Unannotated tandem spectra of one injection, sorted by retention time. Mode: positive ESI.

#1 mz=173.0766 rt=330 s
84.957/7
106.998/6
109.094/3
111.075/7
117.067/6
128.053/7
131.927/16
148.998/8
149.981/5
150.014/12
151.072/6
155.089/8
155.968/5
167.945/7
168.028/5
171.054/10
173.075/100

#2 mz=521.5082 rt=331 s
189.938/7
190.981/6
225.035/6
234.913/7
291.111/7
329.052/7
352.024/6
367.262/10
383.097/7
388.908/6
410.194/7
422.909/7
437.538/9
455.923/8
469.546/7
479.508/8
488.469/7
489.495/10
490.474/6
498.492/100
498.606/7
499.486/10
500.111/7
500.992/17
507.490/64
507.995/27
508.504/8
510.004/33

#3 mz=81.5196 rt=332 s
79.018/100

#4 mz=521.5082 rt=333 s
165.995/15
174.970/12
303.084/12
317.942/16
323.987/13
333.217/18
373.162/12
379.046/20
386.465/13
394.997/13
395.993/24
437.015/13
457.559/13
460.947/15
462.199/21
468.946/15
476.830/12
477.164/12
498.435/14
498.496/100
498.989/13
499.192/15
500.573/12
506.183/21
507.497/96
508.003/21
510.012/26
519.012/20

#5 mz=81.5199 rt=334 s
75.209/7
76.513/21
79.017/100

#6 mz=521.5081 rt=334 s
87.042/4
95.010/5
154.997/5
185.128/4
200.004/4
283.963/4
290.898/6
321.966/4
342.918/5
345.053/4
346.098/4
385.039/5
386.475/9
395.479/5
409.909/4
411.945/4
415.178/4
420.945/8
433.939/5
442.467/5
447.111/7
453.928/4
479.995/6
480.289/4
498.491/100
498.993/23
507.507/26
508.003/9

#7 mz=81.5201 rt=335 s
76.514/53
79.018/100

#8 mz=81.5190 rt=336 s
79.016/100

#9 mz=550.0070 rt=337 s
115.959/9
133.968/11
173.975/9
182.076/12
214.870/9
233.069/9
247.927/17
270.915/10
288.957/10
291.939/11
297.157/10
392.045/10
404.843/10
409.021/9
475.859/10
480.054/11
493.927/10
513.525/9
517.479/10
520.004/10
526.491/23
526.996/100
529.539/14
531.506/43
532.493/11
538.499/19
540.503/12
541.000/9

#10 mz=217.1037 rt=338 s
98.974/18
111.039/13
123.024/13
134.964/15
135.925/12
136.920/9
140.001/24
147.001/5
149.129/14
158.015/15
158.994/18
159.927/9
160.018/12
169.102/14
172.988/14
173.080/7
174.982/10
175.121/15
193.028/12
194.953/12
194.985/15
205.044/8
209.986/9
217.103/100

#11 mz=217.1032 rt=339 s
95.010/4
98.977/17
139.996/5
140.995/5
143.992/4
151.945/3
155.042/7
155.968/6
156.943/2
158.008/8
158.994/7
161.030/6
173.985/14
174.987/7
176.022/7
177.026/4
187.956/6
192.962/7
195.013/4
203.178/3
206.045/4
211.026/4
212.990/4
213.156/8
217.103/100

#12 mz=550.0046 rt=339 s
117.939/11
117.960/25
131.965/11
133.965/11
137.006/15
176.972/13
184.942/13
189.018/14
219.982/16
247.885/11
248.999/12
271.103/13
341.032/16
343.200/12
402.930/13
442.453/16
457.932/12
507.503/13
526.501/34
526.994/100
528.488/11
529.210/12
531.508/22
536.537/19
538.511/22
540.527/13
545.955/13
547.536/12

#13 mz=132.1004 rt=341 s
86.094/21
89.011/7
90.887/8
108.917/15
114.939/16
121.037/15
132.104/100

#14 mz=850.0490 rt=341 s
82.939/3
138.126/3
155.086/4
212.004/3
227.919/3
229.939/3
344.045/4
373.186/3
393.224/3
416.951/3
426.499/3
451.967/3
505.070/3
563.963/6
565.085/4
647.943/3
675.980/6
705.910/3
754.011/4
791.834/4
799.121/4
808.001/100
808.197/4
809.007/12
811.038/4
836.950/4
846.162/5
850.040/33

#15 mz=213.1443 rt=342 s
118.001/5
125.981/5
131.926/16
132.958/8
143.994/8
156.150/9
173.968/8
195.118/6
205.089/7
208.990/5
210.191/3
213.144/100

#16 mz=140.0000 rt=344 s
79.020/26
80.947/12
98.973/100
112.091/13
116.986/30
120.004/11
127.997/13
135.041/5
140.004/23

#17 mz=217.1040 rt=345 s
74.931/4
80.947/4
83.015/7
98.974/6
99.042/6
116.985/4
132.947/5
133.924/12
134.885/4
139.994/11
140.999/4
155.973/3
156.976/7
158.012/6
159.001/10
160.018/9
174.950/6
176.023/8
176.983/3
177.007/4
183.021/7
183.095/4
191.027/8
192.982/4
198.133/6
199.135/7
212.989/5
217.103/100

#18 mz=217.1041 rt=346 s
112.987/6
129.103/5
131.000/7
134.887/8
134.994/7
135.109/6
135.923/9
140.007/11
152.982/7
154.029/8
155.969/7
156.954/7
158.012/11
158.999/4
163.003/7
171.126/5
174.949/5
181.000/5
192.019/7
194.081/6
194.980/9
195.010/6
201.067/6
201.145/6
202.085/6
209.977/6
217.103/100

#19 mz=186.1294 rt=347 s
84.958/13
96.021/13
98.975/17
99.063/17
121.031/10
121.064/11
127.091/20
139.999/20
140.040/11
144.976/13
145.006/24
145.102/22
146.014/21
148.071/11
162.996/9
163.016/16
163.058/8
163.113/100
164.026/26
171.084/7
172.003/9
174.927/9
175.013/9
180.795/12
181.030/22
181.124/27
183.071/8
186.129/80

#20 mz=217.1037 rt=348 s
80.948/5
82.065/5
98.975/7
129.992/4
136.971/4
140.002/13
150.966/4
151.942/9
155.976/7
158.007/4
159.003/4
163.055/4
168.981/5
171.031/6
173.983/6
174.977/5
175.971/5
176.144/4
181.058/5
191.971/5
191.995/4
192.959/4
193.019/5
194.985/4
198.019/6
208.070/4
210.987/4
217.102/100

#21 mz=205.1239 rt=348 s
84.960/10
96.962/14
101.949/6
103.001/11
117.068/17
121.030/13
126.134/22
127.092/9
140.960/7
145.107/12
153.994/19
156.981/6
163.118/17
170.016/12
176.987/8
181.983/21
182.014/14
183.035/22
186.051/10
187.110/35
188.111/9
190.018/18
201.031/6
205.125/100

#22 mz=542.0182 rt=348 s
150.971/11
173.080/7
176.978/7
187.961/7
211.910/7
256.972/8
304.013/7
315.134/9
321.931/7
347.851/7
395.992/6
404.484/9
413.949/15
425.520/8
442.480/19
451.503/8
454.917/7
481.005/7
489.481/9
498.490/100
498.990/9
499.517/12
500.999/9
507.495/77
510.000/37
510.494/15
519.010/24
519.515/9

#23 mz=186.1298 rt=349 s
75.024/16
81.068/10
89.041/14
98.976/10
116.987/9
127.092/40
139.987/8
140.003/18
143.059/10
144.957/13
144.991/11
145.013/10
145.107/46
145.955/8
146.019/10
154.047/8
157.098/10
158.012/10
163.002/8
163.112/100
164.028/29
164.057/17
164.116/9
165.057/12
175.029/11
181.005/11
181.029/9
186.129/45

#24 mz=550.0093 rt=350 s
89.058/11
115.959/18
133.963/11
136.072/11
153.020/11
168.975/17
216.889/11
219.038/11
229.923/11
284.998/12
326.985/13
369.437/13
398.976/11
445.506/11
464.510/11
479.957/12
486.996/11
501.024/17
513.504/11
518.999/14
525.992/28
526.507/30
526.993/100
527.509/11
528.001/11
531.495/20
532.951/12
535.376/11

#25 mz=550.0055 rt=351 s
98.974/8
108.930/10
113.962/6
114.963/7
115.959/18
169.125/7
173.991/9
323.023/7
347.054/6
356.000/8
360.167/7
365.849/8
370.458/8
386.989/9
392.934/8
425.167/9
450.897/8
461.011/8
472.903/8
518.995/6
520.005/7
525.994/6
526.498/28
526.993/100
531.499/20
532.004/13
537.006/6
538.487/6

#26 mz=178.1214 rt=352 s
92.057/8
98.974/7
113.985/13
117.068/5
119.049/19
134.996/17
135.964/11
145.064/6
154.019/9
154.931/10
154.991/7
160.087/8
172.999/9
178.119/100

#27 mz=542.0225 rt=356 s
206.961/6
216.880/6
232.033/7
273.704/7
283.982/6
300.096/7
321.935/13
323.341/5
323.960/5
339.980/5
364.092/6
384.176/7
386.477/25
433.933/6
442.479/11
442.982/6
480.490/6
498.493/100
498.995/24
499.217/8
503.025/6
507.499/43
507.991/6
509.998/36
510.509/7
518.993/7
519.503/10
539.075/5

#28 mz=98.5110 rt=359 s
87.002/100
96.005/60
97.010/92

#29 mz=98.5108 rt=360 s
78.000/16
87.003/100
95.980/17
96.009/49

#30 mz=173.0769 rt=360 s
125.972/10
131.931/19
132.004/12
142.949/6
143.002/7
149.934/8
155.974/5
171.107/6
173.076/100

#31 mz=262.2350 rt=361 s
74.930/10
122.082/7
133.972/12
144.979/8
161.066/9
175.112/15
177.022/9
187.006/6
202.067/8
214.210/19
220.042/9
222.098/17
229.086/9
237.043/10
237.943/12
244.117/9
256.916/9
262.233/100

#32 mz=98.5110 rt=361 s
77.998/9
87.004/13
87.497/12
90.523/22
98.511/100

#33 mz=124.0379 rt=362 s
80.049/4
97.932/1
106.956/2
113.962/12
124.038/100

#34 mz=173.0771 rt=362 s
104.007/6
116.929/5
127.080/6
130.992/7
131.928/16
132.001/5
132.922/3
132.956/4
142.955/4
142.971/5
149.937/19
150.015/13
155.973/4
166.951/5
173.077/100

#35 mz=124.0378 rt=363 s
78.035/2
88.022/2
90.947/2
95.059/2
97.029/1
99.948/1
113.960/4
114.963/2
124.037/100

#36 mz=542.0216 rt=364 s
115.956/8
175.993/15
184.032/10
192.106/8
250.910/17
341.926/10
350.997/8
395.451/23
402.036/9
432.420/8
441.988/8
447.137/8
451.977/13
452.896/8
453.192/12
474.928/9
481.276/9
489.480/32
492.145/9
498.495/100
498.992/22
501.752/12
507.501/53
507.975/13
510.000/38
510.492/12
516.995/9
524.009/8

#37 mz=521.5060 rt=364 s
155.999/9
257.006/10
262.989/9
267.948/9
275.111/9
292.835/9
312.964/9
315.852/9
373.659/10
374.994/11
388.925/16
396.901/14
407.212/13
426.854/9
428.048/10
450.897/9
457.059/9
457.723/10
470.887/10
473.320/9
490.113/11
497.886/10
498.494/88
498.697/11
498.723/19
498.996/18
507.496/100
509.987/21

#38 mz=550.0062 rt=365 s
81.030/12
118.994/12
123.057/10
136.046/17
159.003/14
210.998/10
226.957/11
285.228/15
326.939/11
326.999/12
330.975/12
380.937/19
386.813/15
398.943/12
406.061/11
442.488/11
471.984/13
476.777/11
486.010/11
494.921/12
500.064/11
507.501/14
509.428/13
519.487/15
526.994/100
527.493/14
532.007/36
541.015/12

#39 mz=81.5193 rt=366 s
75.008/17
77.018/16
79.018/100
79.518/14

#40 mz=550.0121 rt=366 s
115.957/14
166.941/10
187.943/11
223.105/11
227.917/15
342.917/12
345.958/12
407.497/13
455.718/11
481.979/14
491.899/10
502.032/10
507.068/12
509.470/10
509.491/10
517.937/12
519.499/14
524.963/10
526.000/11
526.496/33
526.990/100
528.244/14
531.518/18
536.891/10
538.499/36
539.521/10
540.512/32
542.895/11

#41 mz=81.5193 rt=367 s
76.512/22
77.516/12
79.017/100

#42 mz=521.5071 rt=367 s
175.075/12
220.905/12
229.926/12
240.988/11
277.079/11
294.898/11
297.000/12
314.097/16
338.307/12
373.412/12
396.902/12
415.053/14
422.944/12
458.550/17
476.006/19
476.907/12
480.487/15
489.484/17
489.991/12
493.190/15
498.495/100
498.990/30
507.411/11
507.496/64
507.993/29
508.492/20
509.996/16
517.624/15

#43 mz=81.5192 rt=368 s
76.513/41
79.018/100

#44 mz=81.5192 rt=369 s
76.513/10
79.018/100
81.520/12

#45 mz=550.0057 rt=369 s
115.958/19
133.968/21
183.959/15
220.078/16
281.008/17
377.257/16
380.220/15
384.874/15
426.030/14
428.475/14
432.990/15
435.515/14
445.548/20
489.964/14
507.019/23
508.945/16
526.008/29
526.943/15
526.994/100
527.492/56
527.988/19
531.500/22
531.525/16
532.000/15
537.999/15
538.497/24
540.017/15
546.939/17

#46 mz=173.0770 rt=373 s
83.950/5
111.985/5
131.930/31
131.992/4
132.980/8
149.939/18
150.013/30
150.951/3
150.967/10
153.876/6
153.961/5
154.968/7
155.061/7
155.970/5
156.050/4
158.938/5
167.948/6
167.983/7
173.078/100

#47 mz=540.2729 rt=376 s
99.987/11
186.983/18
233.150/12
233.191/59
234.198/17
262.005/10
271.787/12
308.089/71
330.158/13
330.960/12
366.911/12
370.982/10
386.476/14
386.967/12
395.483/23
443.477/10
451.492/12
489.483/22
498.494/100
498.989/23
507.497/84
507.990/25
510.005/40
510.484/13
510.512/11
510.992/12
519.014/25
540.277/12

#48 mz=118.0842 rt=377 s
98.982/13
118.085/100

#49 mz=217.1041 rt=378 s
98.985/11
130.930/8
139.998/7
143.002/7
151.938/17
153.937/11
158.010/9
174.972/11
177.969/12
191.969/6
192.016/7
192.982/12
194.981/10
195.015/6
217.104/100

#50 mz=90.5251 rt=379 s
77.997/32
79.018/20
87.003/100
87.044/5
88.021/33

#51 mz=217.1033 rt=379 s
116.985/5
131.001/5
133.925/11
134.965/5
135.920/4
139.997/5
158.011/5
174.952/6
176.955/4
177.002/9
190.929/3
194.029/10
194.982/12
195.083/5
204.057/7
209.981/5
217.103/100

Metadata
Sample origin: Mus musculus
Acquired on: Bruker impact HD (Q-TOF)
Time: embryonic day 15.5
Title: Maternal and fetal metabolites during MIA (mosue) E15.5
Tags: pregnancy, microbiome, fetomaternal, E15.5
MassIVE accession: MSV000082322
